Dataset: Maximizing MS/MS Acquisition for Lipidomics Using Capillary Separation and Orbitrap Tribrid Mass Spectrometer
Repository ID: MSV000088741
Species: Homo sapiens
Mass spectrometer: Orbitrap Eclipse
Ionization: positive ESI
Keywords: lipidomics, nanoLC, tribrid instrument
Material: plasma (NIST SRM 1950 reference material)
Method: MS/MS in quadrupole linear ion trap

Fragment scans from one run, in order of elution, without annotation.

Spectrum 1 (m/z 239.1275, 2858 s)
221.085 100
164.934 8
163.094 11
149.028 9
137.099 9
122.956 12
121.055 8
119.034 9
109.132 18
105.093 40
102.099 44
95.070 17
90.996 61
89.060 25
82.978 10
72.938 47
71.056 10
68.891 9
59.031 9
57.006 30
55.016 8
44.912 40

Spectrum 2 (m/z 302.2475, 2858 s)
267.313 6
213.093 9
141.067 12
124.985 7
123.058 6
109.079 5
107.148 5
102.053 10
99.041 100
84.897 6
56.949 12

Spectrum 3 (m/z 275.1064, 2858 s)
257.148 19
233.220 9
217.044 8
201.087 10
197.040 51
187.129 11
163.163 10
160.952 8
149.045 18
144.971 8
133.087 8
123.052 22
120.922 9
119.032 11
109.090 12
105.031 100
94.974 15
93.090 12
89.115 9
81.073 11
69.089 9
57.040 17

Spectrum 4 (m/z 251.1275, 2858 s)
233.237 10
191.112 4
153.081 6
148.992 26
120.036 7
98.977 26
94.984 10
58.926 100
56.987 8

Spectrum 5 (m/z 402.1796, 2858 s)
387.060 30
345.086 24
316.093 36
301.893 61
300.213 29
297.985 88
296.901 21
241.019 54
240.042 58
238.987 27
228.126 48
226.953 56
226.183 25
225.077 26
224.179 54
223.024 29
151.151 22
148.920 100
99.118 40
92.973 22
71.058 36
56.974 61

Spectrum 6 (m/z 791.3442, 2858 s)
775.435 19
774.469 6
767.607 6
739.495 6
722.145 5
707.344 7
672.155 9
660.231 5
651.408 7
548.897 10
521.488 23
496.571 7
493.776 5
493.093 6
424.736 6
394.907 6
315.173 32
314.170 26
184.945 13
184.018 100
120.925 13
86.101 9

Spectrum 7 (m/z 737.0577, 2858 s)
659.247 27
658.884 34
622.067 19
619.972 44
584.976 17
553.014 75
546.208 13
525.875 67
510.941 87
498.136 15
483.729 24
468.845 64
442.702 20
441.783 13
426.685 28
399.772 12
399.469 13
384.976 33
270.978 12
102.062 100
88.027 45
74.070 25

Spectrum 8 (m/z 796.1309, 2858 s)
753.200 9
697.070 15
592.098 8
588.134 9
563.288 17
555.788 8
554.143 8
527.606 9
527.020 8
514.669 7
514.168 9
471.730 10
470.415 8
427.027 11
358.369 9
302.927 8
229.167 8
184.035 17
164.064 10
109.091 7
103.035 13
102.124 100

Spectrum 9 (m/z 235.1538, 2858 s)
179.954 5
179.159 94
160.983 5
123.030 6
118.117 4
101.045 5
95.032 7
56.952 100

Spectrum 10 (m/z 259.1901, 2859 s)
217.063 88
213.100 44
203.153 57
184.992 63
177.196 37
174.937 57
163.101 42
158.945 42
149.155 56
133.130 92
129.080 78
123.050 100
121.070 48
111.074 64
108.985 38
104.981 48
100.963 92
97.079 35
95.111 69
81.006 54
71.029 50
56.906 67

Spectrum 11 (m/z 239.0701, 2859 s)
221.054 100
196.978 8
179.034 7
163.137 8
149.108 10
137.094 8
133.068 14
123.103 14
119.091 7
108.990 10
105.042 23
102.134 30
97.045 8
95.055 15
91.011 47
89.055 31
83.076 9
80.988 7
73.060 40
71.085 9
57.023 29
44.900 34

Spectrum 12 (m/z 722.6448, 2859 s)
686.891 5
662.786 6
645.269 8
598.801 12
598.451 10
597.547 15
589.659 5
579.748 7
562.924 5
415.333 6
359.037 5
265.272 6
245.001 5
150.923 5
146.979 6
134.931 5
108.970 5
102.094 8
95.095 9
88.095 45
83.982 5
74.013 100

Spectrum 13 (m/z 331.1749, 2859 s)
313.263 9
271.163 8
270.831 13
242.106 9
228.897 27
224.080 4
177.046 10
174.843 4
161.131 6
149.028 6
121.073 4
117.025 7
107.939 8
98.997 100
95.002 12
92.105 9
91.112 18
85.097 5
83.114 5
80.938 6
70.988 6
56.948 13

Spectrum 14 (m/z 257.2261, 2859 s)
228.957 26
215.127 20
201.215 24
183.090 33
173.116 27
149.030 20
147.081 29
145.089 21
142.024 31
135.120 20
123.145 23
121.132 42
113.052 27
107.965 25
97.072 26
93.116 23
89.065 21
85.023 23
81.069 32
70.991 30
56.960 100
54.911 25

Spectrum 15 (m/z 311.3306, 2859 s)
239.059 100
226.972 4
224.993 39
221.113 78
91.018 19
73.032 17
56.982 8

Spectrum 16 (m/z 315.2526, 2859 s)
298.103 26
281.093 26
227.042 25
216.182 95
211.262 26
203.998 73
202.967 50
188.125 26
158.918 40
150.022 27
140.047 49
139.129 49
121.067 32
117.144 27
102.007 58
96.975 41
93.115 36
81.007 36
71.045 36
69.035 29
56.972 100
54.920 47

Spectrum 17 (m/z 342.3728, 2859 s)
310.165 12
296.368 11
286.211 10
282.088 18
220.240 12
186.016 12
120.964 9
113.991 16
109.116 14
102.044 39
100.100 36
99.023 86
94.993 12
91.036 14
88.098 18
86.008 10
85.122 25
74.025 20
73.074 33
72.072 11
71.037 49
56.927 100

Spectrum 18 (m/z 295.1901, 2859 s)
228.038 16
227.062 5
226.014 100
225.069 62
92.020 8
91.124 26
86.999 10
73.919 10
73.015 22
58.947 7
56.915 5

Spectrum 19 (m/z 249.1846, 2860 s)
232.141 100
204.005 33
194.160 49
193.214 23
190.161 14
176.122 15
162.006 21
161.049 38
149.052 24
137.916 15
134.165 20
123.050 16
118.036 24
101.058 44
87.988 39
84.065 14
81.041 40
79.010 21
58.959 24
58.064 20
56.932 21
42.913 15

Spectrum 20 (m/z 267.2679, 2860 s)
225.135 18
183.072 11
178.867 13
165.180 13
151.117 16
149.089 16
147.105 11
137.015 11
135.052 17
123.147 24
121.159 13
111.123 12
109.070 18
99.080 16
97.100 25
95.070 31
85.031 12
83.120 17
81.026 14
71.072 13
69.099 12
56.990 100

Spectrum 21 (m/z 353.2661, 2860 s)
335.241 18
296.915 20
293.339 23
283.182 24
251.207 19
233.242 40
232.774 19
213.168 27
204.908 22
177.125 26
125.057 33
123.018 21
102.081 21
101.048 23
100.042 32
99.048 100
97.055 21
95.034 18
83.063 16
68.972 35
58.925 27
56.917 91

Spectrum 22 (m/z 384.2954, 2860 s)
366.363 17
356.956 45
338.325 22
328.243 51
321.252 16
247.174 13
202.113 13
149.064 16
135.031 16
128.875 13
125.020 15
120.985 18
117.134 41
111.072 28
94.933 17
88.059 30
84.020 14
81.048 11
74.059 26
69.032 13
58.991 100
56.907 40

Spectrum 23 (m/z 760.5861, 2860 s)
185.988 10
184.994 24
184.090 100
86.023 6

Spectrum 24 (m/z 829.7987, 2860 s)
570.972 12
570.523 100
523.488 34
184.092 15
109.087 5

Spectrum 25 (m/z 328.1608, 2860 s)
252.144 5
239.071 100
226.923 9
225.043 35
221.080 65
102.026 4
98.878 14
91.079 7
73.010 10
71.100 7
56.965 4

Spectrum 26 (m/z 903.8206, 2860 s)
606.542 15
605.623 8
604.612 100
603.635 43
602.890 4
602.567 7
265.178 8
123.160 4
121.043 6

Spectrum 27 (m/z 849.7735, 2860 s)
604.425 13
578.605 42
577.496 20
576.517 100
575.575 45
575.194 10
552.494 31
551.502 15
551.124 9
550.612 74
549.537 39
313.378 8
237.271 9
184.028 20
163.184 7
135.114 9
120.936 9
109.105 9
97.050 10
95.129 10
82.996 9
81.115 14

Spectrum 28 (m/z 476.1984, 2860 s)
461.402 35
372.175 72
371.041 38
302.257 36
300.970 51
300.169 36
298.129 100
240.989 51
239.029 64
227.944 63
227.091 75
226.034 70
224.957 52
224.070 41
223.054 42
222.013 47
220.924 48
167.057 40
151.097 45
148.994 90
142.167 47
88.093 99

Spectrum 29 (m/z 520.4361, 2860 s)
502.476 13
299.868 6
239.264 4
183.947 43
102.079 100
88.032 20

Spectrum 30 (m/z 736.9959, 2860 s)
659.041 34
658.558 8
620.221 9
619.822 11
595.051 10
585.128 16
552.958 44
538.257 10
537.807 12
526.705 12
526.065 20
525.717 10
511.949 10
510.930 29
468.775 29
440.957 11
426.857 17
426.470 9
400.841 9
103.130 16
102.132 100
74.043 24

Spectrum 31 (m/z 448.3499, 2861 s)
430.245 6
401.884 8
362.302 9
361.930 24
361.049 15
360.396 8
300.929 10
168.928 6
167.193 9
150.990 6
149.912 40
149.022 100
109.060 7
102.126 7
99.998 7
99.024 15
91.073 12
89.052 8
85.039 29
72.978 14
71.063 27
56.986 19

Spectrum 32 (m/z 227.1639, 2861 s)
83.120 51
72.985 19
54.959 100

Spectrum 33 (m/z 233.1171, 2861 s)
217.943 19
214.959 29
205.151 24
190.969 21
187.142 20
178.056 17
177.200 28
172.983 28
163.048 20
159.032 17
149.077 27
135.114 22
118.862 16
109.016 24
107.045 24
105.019 25
95.091 34
93.059 15
68.951 18
58.897 40
57.025 100
54.931 22

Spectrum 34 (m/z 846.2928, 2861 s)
771.549 18
743.161 13
672.635 24
609.652 14
575.575 26
573.601 15
540.655 13
516.967 15
512.340 14
444.245 27
355.928 15
334.088 14
299.137 67
298.761 26
295.175 79
286.117 13
252.030 16
239.897 24
238.944 87
224.952 100
221.137 74
148.997 70

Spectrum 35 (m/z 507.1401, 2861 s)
481.953 9
423.851 67
422.762 14
412.029 36
403.862 20
395.875 19
382.011 60
381.066 17
367.939 13
353.865 31
348.700 10
337.328 12
302.233 13
225.256 11
179.090 12
150.048 12
136.170 13
123.959 77
122.967 100
104.094 13
89.040 12
88.012 28

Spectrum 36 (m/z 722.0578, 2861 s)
703.567 8
679.452 5
663.328 7
661.072 8
597.476 10
588.486 7
568.946 5
555.740 6
554.979 14
551.977 5
540.356 7
529.353 9
527.756 6
444.763 7
443.982 7
431.909 7
427.973 7
373.425 6
201.996 11
123.156 5
100.978 6
88.085 100

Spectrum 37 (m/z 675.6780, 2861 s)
583.980 7
551.955 71
524.934 28
509.987 51
483.227 7
482.818 16
467.883 45
467.046 6
441.990 6
441.009 6
425.948 49
398.748 21
383.789 59
369.428 100
356.120 7
355.685 15
243.246 8
189.142 6
184.115 28
161.067 9
147.049 11
109.081 7

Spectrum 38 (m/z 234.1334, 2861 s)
217.077 87
199.155 12
177.916 11
173.106 100
155.077 62
146.943 5
129.100 10
111.011 58
109.088 6
101.050 13
89.058 13
83.111 11
70.986 5
56.986 8
44.907 16

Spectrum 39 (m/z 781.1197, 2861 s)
722.291 9
598.635 6
596.898 9
583.872 35
582.837 10
576.449 6
557.022 9
552.565 6
552.040 78
525.037 13
509.995 14
482.874 11
467.835 12
454.789 7
439.890 7
425.805 16
185.167 6
184.109 25
146.919 9
102.141 6
88.102 100
86.037 11

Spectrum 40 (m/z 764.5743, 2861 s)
624.435 5
102.878 5
102.059 100

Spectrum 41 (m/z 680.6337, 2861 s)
663.454 52
662.921 13
662.521 38
607.349 100
595.656 11
570.733 10
556.941 11
551.414 86
529.779 12
514.882 11
495.235 66
445.661 10
436.494 9
428.856 12
403.699 17
391.293 11
388.654 16
383.118 12
358.321 10
326.982 12
312.322 32
158.871 10

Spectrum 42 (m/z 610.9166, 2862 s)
510.915 11
468.871 8
462.816 8
441.492 7
440.834 6
426.841 14
401.716 10
373.988 7
356.804 12
356.022 100
355.039 80
350.726 6
300.009 15
299.121 6
286.009 20
284.942 12
269.174 6
240.009 14
239.102 21
222.061 12
167.024 6
72.996 10

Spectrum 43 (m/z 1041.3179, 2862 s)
916.146 12
699.069 9
584.921 10
560.891 17
552.915 100
551.970 9
526.017 22
520.537 9
511.000 21
509.993 12
509.688 10
478.836 9
468.813 44
467.832 11
441.672 13
427.093 12
426.767 28
399.751 34
398.745 9
384.743 36
383.973 9
356.743 20

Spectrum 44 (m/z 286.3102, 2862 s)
269.953 18
268.994 17
268.064 19
243.777 17
226.095 24
213.998 18
194.948 16
167.072 42
153.946 19
151.950 19
143.170 22
141.974 17
138.884 15
113.023 15
110.125 27
108.927 27
99.020 40
85.061 43
83.007 22
70.970 16
56.978 100
54.905 28

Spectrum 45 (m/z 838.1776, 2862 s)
820.499 12
791.960 10
679.174 10
658.158 13
601.479 21
584.981 24
561.812 9
553.740 15
553.018 18
550.914 12
550.540 9
526.131 17
493.590 10
466.826 10
412.042 13
383.752 15
359.234 22
357.932 15
356.809 11
353.814 16
184.087 56
102.115 100

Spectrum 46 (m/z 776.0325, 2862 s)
716.019 48
610.889 11
606.060 33
592.420 8
591.971 14
578.873 46
552.987 16
542.932 38
537.934 8
527.207 8
526.840 8
515.897 13
514.809 55
510.928 100
483.822 31
468.801 61
467.713 9
441.891 14
426.776 60
400.776 8
384.723 47
356.786 29

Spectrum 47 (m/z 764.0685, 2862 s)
623.586 7
620.795 18
620.113 5
551.237 5
542.652 5
539.299 10
538.762 6
525.626 4
469.548 4
427.162 8
396.415 5
287.089 4
185.170 4
102.087 100

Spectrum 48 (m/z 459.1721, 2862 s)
383.304 30
300.052 93
298.970 35
296.117 41
282.032 14
240.095 94
239.267 34
238.871 24
226.041 75
225.054 100
222.027 47
221.020 58
168.014 21
166.992 50
159.164 25
158.813 16
149.922 26
149.035 73
102.047 22
91.005 22
74.010 14
73.027 28

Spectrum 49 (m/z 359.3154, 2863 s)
341.166 12
270.163 15
269.214 4
176.964 5
100.084 46
99.053 100
96.997 5
95.034 5
85.102 5
73.055 6
71.045 8
56.946 11

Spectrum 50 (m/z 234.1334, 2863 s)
217.101 6
179.094 93
161.025 4
123.065 10
101.051 5
94.953 6
56.975 100

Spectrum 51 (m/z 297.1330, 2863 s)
283.088 12
280.970 8
229.022 10
226.990 100
225.988 16
225.010 28
111.152 5
107.079 5
93.058 7
91.021 16
83.072 5
81.023 11
75.029 5
72.909 17
70.992 6
68.984 12
56.931 15
55.000 24

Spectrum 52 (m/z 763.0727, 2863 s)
685.544 11
619.950 32
618.946 12
610.830 15
569.678 17
553.194 13
536.944 10
468.920 28
455.287 21
416.228 9
397.040 9
361.935 9
360.197 15
298.868 22
238.932 9
225.174 9
184.110 11
167.210 10
122.976 10
111.136 11
102.871 11
102.036 100

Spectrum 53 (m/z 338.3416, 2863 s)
305.085 25
283.210 20
267.107 27
249.025 30
221.193 27
213.009 52
210.133 28
209.197 29
165.122 43
155.015 18
137.076 17
120.999 26
112.142 18
102.037 20
100.005 41
97.073 39
83.071 26
71.044 28
70.060 17
69.026 18
58.902 23
56.905 100

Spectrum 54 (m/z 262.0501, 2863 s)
244.146 18
233.865 17
233.291 12
226.086 17
220.165 21
216.042 29
178.163 33
177.816 60
176.955 14
168.948 25
162.074 19
159.943 60
158.961 17
134.074 15
117.867 20
114.039 14
113.052 12
99.081 100
93.903 12
71.001 14
56.969 24
56.006 15

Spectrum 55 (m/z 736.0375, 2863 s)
717.852 8
658.050 16
620.752 7
618.837 5
594.645 5
583.928 10
552.091 19
538.884 8
525.871 4
524.911 9
514.851 5
511.564 4
509.831 7
482.782 6
467.886 7
441.940 5
417.727 5
384.843 7
102.119 100
88.028 12
74.104 18

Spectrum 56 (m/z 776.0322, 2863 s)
716.930 91
607.065 44
592.985 30
579.914 56
565.928 17
543.933 61
542.968 18
527.945 23
516.051 39
511.951 100
511.239 21
510.790 28
496.855 22
485.047 27
484.661 17
469.856 67
427.797 30
426.784 27
400.680 17
385.759 27
357.747 17
102.121 33

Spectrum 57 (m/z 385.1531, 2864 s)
358.734 32
300.959 24
298.986 20
298.062 10
297.273 12
240.981 41
240.037 10
239.233 12
228.973 15
227.970 9
227.039 100
226.100 23
225.101 51
223.109 31
221.275 21
220.900 10
169.039 12
167.046 16
151.031 10
149.045 21
91.112 16
72.945 17

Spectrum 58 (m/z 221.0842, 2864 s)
208.987 5
177.025 4
148.990 100
121.039 5
92.087 4
90.991 16
75.041 9
73.019 20
56.972 4
44.946 7

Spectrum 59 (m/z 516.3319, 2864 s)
355.265 6
119.079 21
102.117 100
89.121 17
88.045 38
84.981 4

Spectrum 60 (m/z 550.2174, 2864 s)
511.120 9
510.773 11
468.872 38
426.809 60
384.748 100
383.776 4
356.752 20
241.043 8
238.949 5
223.018 6
222.108 4
221.043 5

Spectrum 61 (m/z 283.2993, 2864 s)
142.061 100
88.066 39
54.969 10

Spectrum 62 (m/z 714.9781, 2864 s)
605.062 51
590.905 23
578.000 60
563.679 28
541.871 58
535.823 15
520.985 18
513.769 33
509.934 100
494.730 19
482.996 17
471.798 19
468.176 14
467.737 53
440.707 37
425.752 78
399.906 26
398.811 30
383.749 87
355.965 25
355.659 34
121.021 44

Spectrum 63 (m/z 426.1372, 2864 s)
409.245 5
383.894 39
383.462 25
369.867 11
369.303 7
356.680 6
356.000 100
354.917 5
349.169 25
348.803 9
334.138 7
289.073 7
271.012 63
268.254 5
231.076 6
228.962 80
123.044 9
102.075 10
101.117 40
100.074 6
87.981 5
58.893 6
